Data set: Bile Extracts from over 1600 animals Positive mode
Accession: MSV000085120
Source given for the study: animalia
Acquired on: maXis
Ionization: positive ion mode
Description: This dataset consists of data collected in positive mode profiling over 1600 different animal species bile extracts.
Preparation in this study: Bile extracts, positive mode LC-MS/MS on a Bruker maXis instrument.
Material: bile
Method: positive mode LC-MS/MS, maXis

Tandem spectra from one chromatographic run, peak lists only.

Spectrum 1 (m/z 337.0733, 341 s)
strong (>30%): 337.0751 227.0371 225.0448
medium (5-30%): 241.0223 300.0626 299.0598 302.0619 243.0048 226.0377 228.0289 283.0332 301.9935 300.9874 261.0109

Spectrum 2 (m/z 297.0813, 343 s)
strong (>30%): 283.0294 266.9987 225.0419
medium (5-30%): 284.0306 281.0499 267.9987 285.0228 265.0209 226.0470 268.9958 282.0517 227.0247 248.9877
weak (<5%): 247.0135

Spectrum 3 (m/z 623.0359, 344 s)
strong (>30%): 540.0062 623.0320 477.9881 558.0186
medium (5-30%): 393.9701 475.9928 455.9846 415.9727 413.9795 351.9643 331.9520 541.0057 269.9366 478.9892

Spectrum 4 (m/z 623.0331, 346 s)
strong (>30%): 540.0079 623.0333 477.9880 558.0147
medium (5-30%): 393.9683 475.9937 413.9784 455.9887 331.9546 415.9745 541.0097 291.9355 289.9426 351.9599

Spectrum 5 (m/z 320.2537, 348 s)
strong (>30%): 241.0003 215.0241
medium (5-30%): 222.9910 259.0100 204.9794 223.1183 160.9851 205.1143 216.0255 95.0813 227.0427 197.0116 229.0412 179.0043

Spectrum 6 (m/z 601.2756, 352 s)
strong (>30%): 323.1216
medium (5-30%): 320.2559 210.9957 324.1254 229.0082 321.2441
weak (<5%): 320.1521 418.9866 478.9529 217.0348 259.0031 218.0360 167.0586 149.0223

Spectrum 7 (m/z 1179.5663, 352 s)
strong (>30%): 623.2631 624.2673
medium (5-30%): 323.1183 623.1550 363.1169 625.2576 324.1177 184.0646
weak (<5%): 302.1132 618.2537 301.1414 624.0943 301.1143 617.2166

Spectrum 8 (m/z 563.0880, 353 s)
strong (>30%): 563.0843
medium (5-30%): 167.0633
weak (<5%): 323.1200 478.9657 184.0677 149.0453 160.1303 226.0339 113.0916 422.9939 151.1130 367.9163 179.0621 299.2244

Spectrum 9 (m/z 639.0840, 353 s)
strong (>30%): 639.0904 323.1203
medium (5-30%): 184.0714 323.0865 463.2671 463.3031 353.1219 149.0468 184.0470 241.0057 324.1358 361.2047 172.0773 167.0338

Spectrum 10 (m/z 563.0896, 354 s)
strong (>30%): 563.0844
medium (5-30%): 561.1122
weak (<5%): 167.0540 135.0016 184.0633 460.9426 147.1171 301.0123 560.3667 300.0630 214.9264 335.2255 385.3071 420.9589

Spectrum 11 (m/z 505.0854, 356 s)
strong (>30%): 418.9959 419.9933 167.0569 400.9878
medium (5-30%): 420.9821 402.9667 299.0643 149.0455 225.0398 401.9847 167.0239 403.9703 421.9778 168.0553

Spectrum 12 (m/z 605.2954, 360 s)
strong (>30%): 429.2553 301.1379 430.2615
medium (5-30%): 189.0175 317.1348 302.1444 429.1808 431.2625 319.1297 431.2348 605.2983 430.2144 199.0317
weak (<5%): 196.1365

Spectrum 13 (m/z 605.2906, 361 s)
strong (>30%): 429.2584
medium (5-30%): 430.2616 301.1392 317.1331 189.0154
weak (<5%): 302.1435 431.2463 171.0037 149.0237

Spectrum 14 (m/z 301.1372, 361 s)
strong (>30%): 299.0605 283.0281
medium (5-30%): 267.0074 284.0344 268.9939 281.0518 285.0208 268.0007 225.0411 265.0184 226.0446 264.9804 227.0425 109.1011

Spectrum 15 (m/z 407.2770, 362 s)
strong (>30%): 149.0229
medium (5-30%): 264.2602 148.9866 184.0728 341.1939 216.9648 226.0574 112.9895

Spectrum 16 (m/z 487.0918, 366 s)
strong (>30%): 487.0913
weak (<5%): 227.0357 225.0416 361.0213 485.1452 475.1342 327.9673 485.1158 226.0405 204.9476 409.2375

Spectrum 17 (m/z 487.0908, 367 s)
strong (>30%): 487.0903
weak (<5%): 227.0394 225.0483 226.0455 223.0585 225.0089 224.0616 362.0276 167.0580 360.0068 167.0799 168.0849 344.9905 361.0322

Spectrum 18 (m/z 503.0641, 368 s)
strong (>30%): 418.9940 167.0564 400.9790
medium (5-30%): 419.9997 402.9563 299.0563 149.0471 501.3459 344.9727 384.9509 401.9903 225.0438 168.0576
weak (<5%): 501.2581

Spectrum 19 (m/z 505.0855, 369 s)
strong (>30%): 418.9935 167.0548 419.9920
medium (5-30%): 420.9912 400.9845 402.9724 299.0617 344.9777 168.0591 149.0413 401.9774 403.9668 422.0039
weak (<5%): 418.8958

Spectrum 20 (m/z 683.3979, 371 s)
strong (>30%): 683.3999
weak (<5%): 140.0653 184.0792 487.0952 626.4130 625.3774 350.0407 101.0253 195.0154 194.9781 222.0206 145.0977 515.2908 625.3354

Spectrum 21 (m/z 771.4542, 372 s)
strong (>30%): 771.4607 184.0745
medium (5-30%): 278.2264 125.0280 146.9863 185.0761 380.2600 358.7924
weak (<5%): 482.1196

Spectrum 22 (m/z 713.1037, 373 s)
strong (>30%): 713.1075
medium (5-30%): 184.0725 320.2622 413.2684 225.0501
weak (<5%): 239.0819 321.2413 167.0570 535.9760 654.0496 212.9831 237.2148 575.5022 323.1228

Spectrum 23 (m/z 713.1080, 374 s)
strong (>30%): 713.1075 320.2564
medium (5-30%): 184.0698 321.2518 196.9858 322.2337 104.1072 413.2618 301.1400 575.4927
weak (<5%): 644.0045 442.9560 302.1519 347.1486

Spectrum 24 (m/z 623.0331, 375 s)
strong (>30%): 540.0063 623.0320 477.9877 558.0199
medium (5-30%): 393.9720 475.9907 455.9889 415.9709 331.9517 541.0049 413.9785 457.9803 351.9599 290.9311

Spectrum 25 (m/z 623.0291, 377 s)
strong (>30%): 623.0342 540.0073 477.9928 558.0180 393.9700
medium (5-30%): 475.9912 455.9891 331.9527 415.9735 413.9662 540.9985 351.9655 289.9435 457.9838

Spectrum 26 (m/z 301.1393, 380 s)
strong (>30%): 299.0600 283.0332
medium (5-30%): 266.9989 281.0500 284.0348 282.0516 285.0039 285.0346 299.0079 286.0203 111.1193 184.0879 119.0891 282.9824

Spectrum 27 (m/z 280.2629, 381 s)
strong (>30%): 149.0231 266.9980
medium (5-30%): 268.0024 225.0454 121.0294 268.9916 150.0256 265.0204
weak (<5%): 266.0194 248.9922 223.0122 148.9727 268.9633 227.0163

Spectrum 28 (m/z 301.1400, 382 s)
strong (>30%): 299.0620 283.0304 267.0002
medium (5-30%): 281.0511 284.0308 285.0059 227.0415 285.0295 298.9825 268.9936 227.0276 267.9873 265.0209 225.0476

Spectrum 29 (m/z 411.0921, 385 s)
strong (>30%): 411.0920
weak (<5%): 227.0416 225.0531 226.0410 301.0621 226.0632 184.0723 167.0628 303.0607 228.0411 302.0679 264.2772 229.0368 216.9777

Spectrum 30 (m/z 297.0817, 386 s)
strong (>30%): 283.0291 266.9980 225.0443
medium (5-30%): 284.0296 281.0481 285.0266 267.9984 265.0177 268.9928 226.0388 247.0071 227.0160 282.0545
weak (<5%): 266.0231

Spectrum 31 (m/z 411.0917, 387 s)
strong (>30%): 411.0909
medium (5-30%): 227.0391 184.0758
weak (<5%): 225.0635 225.0447 301.0380 301.1467 226.0409 301.0660 159.1075 339.2226 228.0370 229.0401 135.1161

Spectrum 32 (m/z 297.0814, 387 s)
strong (>30%): 283.0276 266.9997 284.0320
medium (5-30%): 225.0404 281.0511 265.0150 267.9992 285.0257 226.0469 283.9872 269.0014 282.0547
weak (<5%): 249.9841 266.0160

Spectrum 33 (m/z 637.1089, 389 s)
strong (>30%): 637.1099
medium (5-30%): 184.0703
weak (<5%): 534.9760 619.0947 291.2167 185.0703 170.0584 478.9667 102.9817 477.2933 552.9768 249.2091 472.0604 560.2444

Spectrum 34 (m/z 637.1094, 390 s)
strong (>30%): 637.1071
medium (5-30%): 184.0772
weak (<5%): 167.0543 534.9737 149.0462 119.0549 552.9282 484.3537 348.1323 601.3012 168.0483 185.0799

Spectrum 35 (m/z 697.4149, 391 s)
strong (>30%): 697.4119
medium (5-30%): 184.0726
weak (<5%): 694.4857 125.0006 639.4049 641.4160 640.3903 286.8877 451.2613 506.3396 244.9794 289.1241 639.1086 693.4619

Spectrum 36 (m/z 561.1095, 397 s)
strong (>30%): 561.1077
weak (<5%): 189.0923 184.0776 483.2066 157.1045 481.1739 367.3213 299.0593 317.2380 255.1924 255.2141 141.0203 211.0102 288.1885

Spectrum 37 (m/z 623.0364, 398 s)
strong (>30%): 540.0027 623.0333 477.9872 558.0150
medium (5-30%): 393.9728 475.9916 413.9748 455.9831 415.9698 331.9502 541.0089 351.9561 478.9796 289.9455

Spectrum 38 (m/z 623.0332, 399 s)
strong (>30%): 540.0081 623.0358 477.9875 558.0205
medium (5-30%): 475.9906 393.9714 455.9908 415.9736 413.9756 331.9509 621.0731 351.9557 541.0123 289.9425

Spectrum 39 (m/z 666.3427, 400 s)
strong (>30%): 222.0231 307.0403 184.0728 286.0156 195.0130 304.0220
medium (5-30%): 227.0674 204.0134 209.0547 349.0421 308.0403 152.0362 100.0413 196.9917

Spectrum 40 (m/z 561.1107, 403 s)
strong (>30%): 561.1102
weak (<5%): 227.0407 225.0516 301.0533 184.0716 226.0349 223.0657 299.0546 299.0209 224.0784 478.3164 283.0574 427.2785 559.1594

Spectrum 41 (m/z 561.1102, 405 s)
strong (>30%): 561.1089
weak (<5%): 558.1774 301.0618 226.0359 225.0628 300.0547 185.0782 559.1182 302.0639 225.0468 223.0627 545.0690 184.0773 229.0017

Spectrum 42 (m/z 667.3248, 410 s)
strong (>30%): 222.0216 195.0097 322.0361
medium (5-30%): 204.0104 307.0361 304.0259 350.0310 223.0249 286.0161 196.9903 176.9993
weak (<5%): 323.0402 196.0145 224.0123

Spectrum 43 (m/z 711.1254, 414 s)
strong (>30%): 184.0742
medium (5-30%): 184.0299 575.5205 185.0805 274.1806 330.0182 289.0410 300.0774 693.2975 707.4453 260.9395 709.5106 176.0630 271.0270

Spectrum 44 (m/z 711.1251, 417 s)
strong (>30%): 711.1295
medium (5-30%): 184.0718
weak (<5%): 355.0597 185.0812 709.1730 429.2651 644.0120 373.2327 416.0367 306.2766 271.0085 226.9554 474.9600 167.0562

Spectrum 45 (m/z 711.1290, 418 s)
strong (>30%): 711.1286
medium (5-30%): 184.0721
weak (<5%): 167.0584 95.0890 575.4895 502.3394 225.0396 429.2617 355.0842 239.0988 299.0597 129.1388 185.0714 701.7440

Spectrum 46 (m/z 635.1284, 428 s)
strong (>30%): 635.1297
medium (5-30%): 288.0302
weak (<5%): 184.0683 633.4106 270.0158 225.0686 225.0447 357.0678 357.0472 361.0212 297.0705 391.0687 356.0690 358.0679

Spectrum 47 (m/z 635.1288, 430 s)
strong (>30%): 635.1320 288.0294 270.0240
medium (5-30%): 289.0346 184.0757 290.0243 260.0320 136.0439 211.0739 271.0262 193.0637
weak (<5%): 391.0559 316.0222 633.4598

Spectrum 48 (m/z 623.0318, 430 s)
strong (>30%): 540.0054 623.0317 477.9895
medium (5-30%): 558.0154 393.9727 621.0709 475.9968 541.0059 455.9861 415.9689 413.9743 289.9417 331.9476 184.0764

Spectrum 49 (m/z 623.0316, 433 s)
strong (>30%): 540.0078 623.0284 477.9906 558.0110 475.9965
medium (5-30%): 393.9697 455.9877 415.9747 621.0719 413.9708 541.0109 331.9491 125.9916 287.9513

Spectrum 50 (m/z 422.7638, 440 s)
strong (>30%): 367.1907 368.1987
medium (5-30%): 419.2573 163.0199 321.1524 421.2349 371.1718 255.0609 184.0721 311.1457 283.2643
weak (<5%): 216.9702 240.0891 369.1923

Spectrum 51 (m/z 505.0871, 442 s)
strong (>30%): 418.9928 167.0525 419.9966
medium (5-30%): 420.9899 400.9770 402.9597 401.9791 422.0022 225.0427 149.0447 404.9626 418.8650 168.0609 344.9718

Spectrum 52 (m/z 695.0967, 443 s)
strong (>30%): 695.0948 184.0758
weak (<5%): 413.2567 693.1693 235.1439 472.9969 637.1160 288.9908 339.2099

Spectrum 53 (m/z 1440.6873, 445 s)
strong (>30%): 828.5508 829.5549
medium (5-30%): 830.5591 769.4731 770.4768
weak (<5%): 831.5607 804.5588 829.3722 645.4944 830.4659 645.4492 766.5222 831.4972

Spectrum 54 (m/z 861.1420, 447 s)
strong (>30%): 861.1523 184.0721
medium (5-30%): 146.9820 621.4733 745.4711 804.5469 223.0716 645.4864 769.4850 646.4556 746.4865 805.5353 828.5662 793.5473

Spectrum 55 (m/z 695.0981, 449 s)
strong (>30%): 695.0963
medium (5-30%): 184.0743
weak (<5%): 185.0776 693.1453 301.2064 225.0526 224.0603 691.4805 175.1453 692.1776 417.0287 599.5033 367.1888

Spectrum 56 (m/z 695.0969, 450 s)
strong (>30%): 695.0943
medium (5-30%): 184.0709
weak (<5%): 301.2123 413.2636 223.0646 360.0138 692.4426 478.2668 343.2039 500.3113 121.1000 414.9657 682.3504 302.2177

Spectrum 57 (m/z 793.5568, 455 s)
strong (>30%): 184.0724
medium (5-30%): 782.5671 146.9818 185.0771 793.5502 745.4768 621.4810 733.4769
weak (<5%): 609.4662 783.5688 746.4921 610.4847 734.4808

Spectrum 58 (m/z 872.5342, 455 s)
strong (>30%): 621.4791 804.5629 184.0713 146.9817 745.4847
medium (5-30%): 622.4881 805.5636 805.5214 599.5146 746.4801 745.4056 623.4832 600.4990 806.5635

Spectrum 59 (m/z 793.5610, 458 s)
strong (>30%): 184.0729
medium (5-30%): 146.9815 185.0763 782.5698 621.4853 780.5471 745.4858
weak (<5%): 746.4785 781.5419 783.5795 793.5592 721.4735 733.4761 622.4939

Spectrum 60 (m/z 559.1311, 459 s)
strong (>30%): 559.1309
weak (<5%): 227.0365 285.0096 225.0509 301.0545 287.0052 299.0602 357.0650 224.0648 358.0828 300.0575 184.0686 223.0632 286.0087

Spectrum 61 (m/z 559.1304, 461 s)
strong (>30%): 559.1292
medium (5-30%): 184.0688
weak (<5%): 227.0367 149.0213 185.0691 456.3136 357.0671 479.2739

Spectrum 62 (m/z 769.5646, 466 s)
strong (>30%): 184.0733
medium (5-30%): 758.5679 721.4820 146.9818 597.4840 185.0752 759.5753
weak (<5%): 722.4828 760.5757 598.4860

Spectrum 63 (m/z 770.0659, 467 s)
strong (>30%): 184.0736
medium (5-30%): 758.5729 721.4816 759.5743 146.9822 597.4869 185.0779
weak (<5%): 722.4854 598.4894

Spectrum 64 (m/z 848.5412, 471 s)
strong (>30%): 780.5524 146.9800 597.4836 721.4838 781.5563
medium (5-30%): 598.4907 184.0725 575.5015 722.4800 782.5761 576.5137 845.0895 846.1120 723.4890

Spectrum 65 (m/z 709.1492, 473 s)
strong (>30%): 184.0715 709.1437
medium (5-30%): 185.0755 104.1097
weak (<5%): 125.0067 706.5218 184.0114

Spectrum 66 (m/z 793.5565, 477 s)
strong (>30%): 184.0730
medium (5-30%): 780.5544 651.5319 146.9823 721.4785 781.5544 652.5318 597.4875 185.0756 747.4963 621.4907 623.4923 745.4753 782.5582

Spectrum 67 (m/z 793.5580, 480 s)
strong (>30%): 184.0730 780.5527
medium (5-30%): 146.9830 651.5361 781.5549 652.5336 597.4852 721.4640 623.5040 747.4904 722.4760 185.0748 575.5051 782.5441

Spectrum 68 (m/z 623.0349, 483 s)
strong (>30%): 623.0343 540.0052 477.9914
medium (5-30%): 393.9710 475.9951 558.0202 455.9911 413.9806 415.9810 331.9597 351.9584 353.9604 540.9905 457.9893

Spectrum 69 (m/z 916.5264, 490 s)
strong (>30%): 780.5422 781.5652 146.9809 721.4792 597.4866 575.5060
medium (5-30%): 184.0782 722.4827 598.4669 597.4367 782.5571 576.5052 164.9916 721.3514

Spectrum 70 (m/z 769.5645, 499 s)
strong (>30%): 184.0734
medium (5-30%): 627.5351 758.5671 628.5378 721.4762 146.9814 185.0767 759.5750 597.4821 341.3016
weak (<5%): 722.4813 760.5787 629.5385 342.3094

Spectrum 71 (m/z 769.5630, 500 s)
strong (>30%): 184.0728 627.5344
medium (5-30%): 628.5366 758.5700 146.9823 721.4789 341.3038 597.4866 759.5774 185.0753
weak (<5%): 722.4847 629.5424 575.4971 342.3114

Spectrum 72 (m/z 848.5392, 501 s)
strong (>30%): 780.5509 146.9817 721.4772 597.4849 781.5558
medium (5-30%): 575.5007 598.4904 722.4861 184.0714 782.5606 576.5032 723.4907 164.9912 845.1231

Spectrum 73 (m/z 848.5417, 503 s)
strong (>30%): 780.5532 146.9814 597.4839 721.4825 781.5543
medium (5-30%): 598.4870 575.5013 722.4805 782.5594 576.5071 846.1224 845.1413 184.0707 164.9911

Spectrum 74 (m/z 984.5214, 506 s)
strong (>30%): 780.5482 781.5527 146.9831 721.4766
medium (5-30%): 597.4871 722.4949 780.4565 782.5751 598.4954 184.0730 782.5380 597.3956 575.4940 807.5940

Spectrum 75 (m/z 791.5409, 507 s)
strong (>30%): 184.0733 146.9815
medium (5-30%): 597.4820 623.4994 780.5507 747.4891 649.5161 721.4754 185.0755 575.5003 164.0095 650.5170 186.0773 781.5587

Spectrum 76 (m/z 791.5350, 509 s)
strong (>30%): 184.0729 146.9813
medium (5-30%): 185.0772 597.4881 747.4985 164.0076 649.5189 780.5571 623.5008 721.4747 214.0840 748.4936
weak (<5%): 186.0791 722.4747

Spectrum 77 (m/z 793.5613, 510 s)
strong (>30%): 184.0736 780.5522
medium (5-30%): 146.9809 747.4970 781.5551 721.4761 597.4810 623.5016 649.5261 748.4960 790.5336 164.0089 791.5420 650.5206

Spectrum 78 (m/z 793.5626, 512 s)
strong (>30%): 184.0729 780.5531
medium (5-30%): 146.9825 747.4864 721.4789 781.5519 790.5382 623.4930 597.4839 164.0069 748.5075 791.5392 649.5079 650.5170

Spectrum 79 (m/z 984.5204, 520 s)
strong (>30%): 780.5536 781.5551
medium (5-30%): 721.4766 781.5010 146.9811 597.4792 598.4961 782.5663 780.4310 782.5346 575.4811 807.5652 848.5446 597.3455

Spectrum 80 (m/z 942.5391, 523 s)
strong (>30%): 806.5726 146.9822 747.5031 807.5757 623.5053
medium (5-30%): 748.4930 808.5845 806.4894 624.4876 780.5665 810.5924 804.5607 601.4808 621.4869

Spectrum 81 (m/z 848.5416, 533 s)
strong (>30%): 146.9806 780.5538 597.4797 721.4820 781.5511
medium (5-30%): 722.4805 598.4876 184.0732 575.4976 169.0744 782.5489 599.4901 723.4716 788.5120

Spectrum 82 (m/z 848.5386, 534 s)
strong (>30%): 146.9815 780.5535 597.4771 721.4731 781.5497
medium (5-30%): 184.0728 598.4861 722.4802 780.4615 169.0751 575.4948 723.4852 788.5176 576.5133

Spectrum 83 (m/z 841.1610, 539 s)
strong (>30%): 841.1589 184.0727 146.9834 839.1921
medium (5-30%): 838.2098 185.0761 597.4836 721.4762 184.0466 226.9520 186.0760 721.4487 780.5559 779.6086

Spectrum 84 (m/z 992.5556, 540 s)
strong (>30%): 856.5820 857.5862
medium (5-30%): 806.5630 858.5913 788.5249 797.5095 781.5574 780.5337 789.5001 797.4687 780.5748 798.4936 856.4232 794.5538

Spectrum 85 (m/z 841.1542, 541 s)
strong (>30%): 841.1636 184.0750 146.9804
medium (5-30%): 839.1830 226.9491 837.1967 780.5615 186.0771 838.1959 721.4810 575.5076 655.5554 185.0651 184.0405

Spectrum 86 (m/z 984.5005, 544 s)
strong (>30%): 780.5474 781.5459 146.9827
medium (5-30%): 782.5622 721.4783 856.5803 597.4797 797.5073 226.9531 722.4794 794.5168 981.0591 798.5014 780.3675

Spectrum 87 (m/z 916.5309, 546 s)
strong (>30%): 780.5508 146.9809 721.4702 597.4903 781.5522
medium (5-30%): 856.5609 575.4951 226.9527 782.5524 598.4954 797.4714 722.4581 788.5143 673.5089

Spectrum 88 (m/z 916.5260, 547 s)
strong (>30%): 780.5485 146.9838 597.4854 721.4832 575.5139 598.4933 781.5598
medium (5-30%): 722.4754 673.5224 794.5615 856.5924 226.9525 723.4940 782.5597

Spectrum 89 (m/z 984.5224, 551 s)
strong (>30%): 780.5492 781.5497 721.4768 146.9812 597.4960
medium (5-30%): 782.5728 782.5377 788.5183 722.4943 857.6003 780.4620 226.9460 673.5198 598.4930

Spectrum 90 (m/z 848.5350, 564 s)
strong (>30%): 780.5504 146.9780 721.4813 781.5493 597.4816
medium (5-30%): 722.4764 598.4792 226.9494 782.5649 575.5140 780.4323 780.4734 184.0797 575.4791

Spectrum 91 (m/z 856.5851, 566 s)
strong (>30%): 146.9814 673.5184 797.5038 856.5933 674.5252 798.5214
medium (5-30%): 651.5313 788.5187 675.5358 652.5405 799.5209 226.9494 794.5768 673.3726
